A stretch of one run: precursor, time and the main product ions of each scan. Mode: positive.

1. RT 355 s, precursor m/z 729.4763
85.024/10%
211.128/13%
239.154/14%
241.048/9%
251.157/12%
315.103/100%
316.097/13%
333.110/18%
420.258/15%
437.330/69%
438.333/9%
439.332/11%
504.254/21%
531.266/23%
532.289/13%
539.400/13%
583.365/29%
584.389/25%
592.557/10%
632.645/10%
685.418/22%
686.426/10%

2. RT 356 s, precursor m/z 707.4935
129.060/18%
153.058/10%
153.126/16%
154.132/9%
163.149/77%
164.153/9%
172.141/15%
181.158/100%
182.162/18%
183.072/9%
189.159/10%
191.180/10%
194.100/9%
199.174/80%
209.189/23%
217.178/18%
227.216/9%
239.100/19%
275.110/19%
276.122/11%
293.121/32%
339.711/9%

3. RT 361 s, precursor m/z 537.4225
83.084/24%
235.147/26%
282.289/23%
283.275/37%
284.811/38%
288.199/23%
295.198/26%
340.330/100%
369.204/47%
370.205/21%
427.198/20%
534.290/23%
535.336/21%
535.423/25%

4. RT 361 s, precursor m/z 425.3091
151.148/42%
193.195/48%
225.169/42%
249.966/50%
250.975/40%
251.046/48%
251.268/40%
289.017/73%
290.019/60%
307.015/100%
309.001/62%
314.108/44%
322.020/75%
383.250/60%
412.066/75%

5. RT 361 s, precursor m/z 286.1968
93.063/10%
132.039/13%
133.052/16%
145.059/16%
146.061/29%
147.070/9%
162.058/14%
174.052/28%
175.066/38%
176.069/30%
185.078/12%
186.056/100%
188.066/25%
188.161/13%
200.068/27%
201.070/10%
202.088/10%
209.000/13%
212.108/10%
216.118/13%
284.335/17%

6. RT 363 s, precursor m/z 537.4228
108.080/34%
135.126/41%
145.011/39%
264.118/39%
298.229/39%
309.349/34%
340.319/100%
369.207/31%

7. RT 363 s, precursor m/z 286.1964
95.054/12%
143.070/23%
146.057/47%
147.073/42%
159.062/14%
175.064/100%
175.152/15%
176.071/63%
186.058/100%
187.052/14%
188.076/79%
189.080/22%
200.082/16%
201.070/17%
214.081/12%
284.207/13%

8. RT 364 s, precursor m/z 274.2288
92.052/13%
138.136/10%
172.075/18%
175.069/25%
216.090/15%
245.173/11%
258.192/53%
259.193/100%
260.197/16%
272.207/26%

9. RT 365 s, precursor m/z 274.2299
159.074/13%
172.075/28%
173.079/16%
175.060/26%
176.061/13%
186.095/15%
188.077/16%
202.084/11%
203.127/11%
209.065/20%
230.172/17%
231.158/13%
244.171/28%
256.162/13%
258.184/100%
259.188/54%
272.202/62%

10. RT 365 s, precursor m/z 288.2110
118.061/13%
146.059/21%
147.066/5%
148.077/12%
159.063/14%
175.064/75%
176.065/9%
177.080/12%
185.074/14%
186.058/100%
187.063/31%
188.078/20%
189.071/13%
190.089/8%
202.086/15%
208.246/10%
286.179/76%

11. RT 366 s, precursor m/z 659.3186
75.045/8%
101.062/9%
143.017/12%
147.116/13%
163.123/9%
184.083/8%
203.118/6%
215.931/9%
219.193/7%
267.121/100%
268.122/9%
269.229/11%
286.174/8%
307.111/8%
323.188/28%
324.193/10%
334.002/6%
414.373/8%
415.174/19%
416.191/8%
455.122/8%
527.291/14%

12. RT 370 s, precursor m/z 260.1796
130.062/30%
134.053/39%
146.067/36%
147.070/30%
148.069/43%
159.078/42%
175.061/100%
176.060/36%
188.073/28%
189.080/45%
190.986/42%
200.077/32%
201.169/28%
258.185/35%

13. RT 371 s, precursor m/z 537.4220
91.003/45%
102.098/57%
123.121/38%
164.109/43%
226.117/42%
283.262/49%
300.291/45%
316.304/55%
340.332/100%
348.222/70%
418.391/55%
534.335/77%

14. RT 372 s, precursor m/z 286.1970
119.088/10%
158.074/14%
159.066/23%
172.083/12%
175.064/100%
176.062/8%
186.056/75%
187.061/18%
188.072/33%
189.089/16%
192.072/9%
201.074/18%
202.088/9%
281.743/9%

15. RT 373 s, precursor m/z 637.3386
141.070/6%
147.117/30%
151.015/6%
159.077/4%
161.134/4%
163.017/11%
175.022/5%
227.050/4%
239.047/12%
337.026/95%
338.033/9%
393.087/57%
394.092/7%
413.066/4%
469.109/12%
525.181/36%
526.189/15%
527.186/5%
581.243/100%
582.248/42%
583.255/4%
584.251/5%

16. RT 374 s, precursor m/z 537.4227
153.121/27%
224.958/49%
241.147/29%
283.258/20%
310.133/35%
340.321/100%
369.212/29%
370.205/23%

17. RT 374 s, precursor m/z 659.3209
260.176/58%
267.120/42%
391.158/45%
495.266/100%
583.260/36%
607.364/47%
619.377/45%
637.302/43%
638.332/58%
656.039/55%

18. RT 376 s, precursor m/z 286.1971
130.076/6%
146.058/10%
160.044/6%
162.058/9%
173.079/9%
175.067/100%
176.077/9%
186.057/46%
187.055/25%
188.073/9%
198.092/7%
200.077/16%
201.079/17%
202.087/18%
214.136/8%
230.150/6%
241.167/7%
244.166/8%
272.211/15%
273.203/9%
278.181/9%
284.209/7%

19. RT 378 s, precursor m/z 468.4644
84.081/9%
95.085/7%
102.086/9%
123.114/11%
184.178/8%
311.293/33%
312.304/9%
313.311/6%
328.318/30%
329.324/11%
354.338/9%
366.321/5%
368.352/100%
369.354/21%
394.354/7%
412.377/9%
426.185/7%
431.345/7%
466.298/7%

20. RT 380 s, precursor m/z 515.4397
89.006/54%
91.003/11%
105.001/9%
115.024/8%
119.018/10%
123.114/8%
133.032/20%
135.118/8%
143.021/100%
145.012/8%
159.150/9%
161.029/19%
217.122/8%
239.241/16%
257.253/29%
258.155/6%
258.264/9%
259.262/6%
261.164/9%
329.139/7%
330.331/8%
513.369/9%

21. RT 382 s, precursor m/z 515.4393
71.085/5%
85.101/6%
89.006/23%
91.003/4%
115.025/9%
133.030/5%
143.018/100%
144.022/8%
145.018/6%
161.029/7%
211.088/6%
212.080/4%
221.227/4%
234.142/6%
239.244/4%
257.252/19%
276.265/4%
311.133/4%
328.307/4%
367.194/4%
405.186/4%
500.329/4%

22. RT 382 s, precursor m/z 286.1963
92.045/16%
108.080/14%
109.103/10%
132.054/11%
133.059/18%
146.064/36%
147.070/14%
148.107/11%
159.070/16%
175.066/100%
176.069/10%
177.077/11%
183.064/15%
186.056/88%
187.052/9%
188.073/32%
190.080/12%
200.077/24%
202.085/17%
258.190/11%
272.198/45%
280.802/17%

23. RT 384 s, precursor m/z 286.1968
116.047/11%
146.059/53%
147.070/23%
160.076/13%
172.074/10%
174.053/11%
175.064/68%
184.074/13%
185.087/11%
186.056/100%
187.061/12%
188.073/14%
189.080/18%
196.085/11%
200.068/20%
201.097/14%
212.071/10%
214.080/9%
258.154/11%
272.207/19%
273.217/9%
284.287/9%

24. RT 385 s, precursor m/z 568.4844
85.101/6%
102.089/6%
123.117/6%
124.127/7%
135.125/7%
153.090/7%
239.251/6%
241.147/7%
252.056/7%
283.264/7%
286.184/5%
294.060/24%
295.056/9%
311.296/22%
312.292/8%
328.317/9%
348.340/7%
368.353/100%
369.357/25%
371.367/6%
550.500/5%
552.056/6%

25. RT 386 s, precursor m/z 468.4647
102.099/6%
123.121/6%
128.114/14%
160.132/6%
207.217/7%
311.293/34%
312.300/6%
328.326/13%
329.312/5%
354.338/7%
368.353/100%
369.358/14%
370.368/6%
378.281/5%
449.279/5%
453.341/6%

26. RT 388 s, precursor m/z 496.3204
156.141/100%
172.110/61%
192.071/36%
242.197/54%
270.107/48%
285.025/43%
297.216/54%
326.173/34%
352.121/41%

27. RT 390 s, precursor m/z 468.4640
83.090/9%
85.024/12%
85.101/12%
172.116/6%
184.169/14%
190.133/12%
199.113/7%
283.263/8%
311.295/37%
312.314/5%
315.091/10%
326.311/8%
328.323/25%
329.358/9%
368.355/100%
369.356/18%
395.404/8%
425.302/8%
450.387/8%
466.462/10%

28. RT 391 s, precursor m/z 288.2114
146.059/5%
147.069/5%
159.077/5%
160.076/4%
172.087/5%
174.061/4%
175.063/53%
176.068/5%
186.055/21%
187.051/11%
188.070/14%
189.075/12%
192.062/5%
197.050/4%
201.077/5%
202.087/6%
270.139/4%
286.178/100%

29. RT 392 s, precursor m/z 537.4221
199.140/68%
239.231/49%
246.112/83%
259.210/68%
276.154/63%
287.161/61%
356.296/49%
356.922/54%
369.205/90%
479.269/46%
496.288/95%
523.239/73%
524.406/54%
534.349/100%
535.326/51%

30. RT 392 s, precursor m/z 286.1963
88.078/6%
102.089/6%
146.051/10%
148.076/8%
158.058/8%
159.069/27%
162.050/7%
167.070/8%
174.056/16%
175.064/55%
176.057/9%
184.074/8%
186.057/100%
188.077/19%
189.080/11%
192.071/8%
199.095/10%
200.077/7%
202.089/14%
214.090/6%
255.112/8%
284.298/33%

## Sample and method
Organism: Pseudomonas aeruginosa
MS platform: microTOF LC
Preparation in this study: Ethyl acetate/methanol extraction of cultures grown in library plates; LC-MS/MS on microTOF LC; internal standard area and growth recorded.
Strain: PA14
Extract: ethyl acetate/methanol
Genotype: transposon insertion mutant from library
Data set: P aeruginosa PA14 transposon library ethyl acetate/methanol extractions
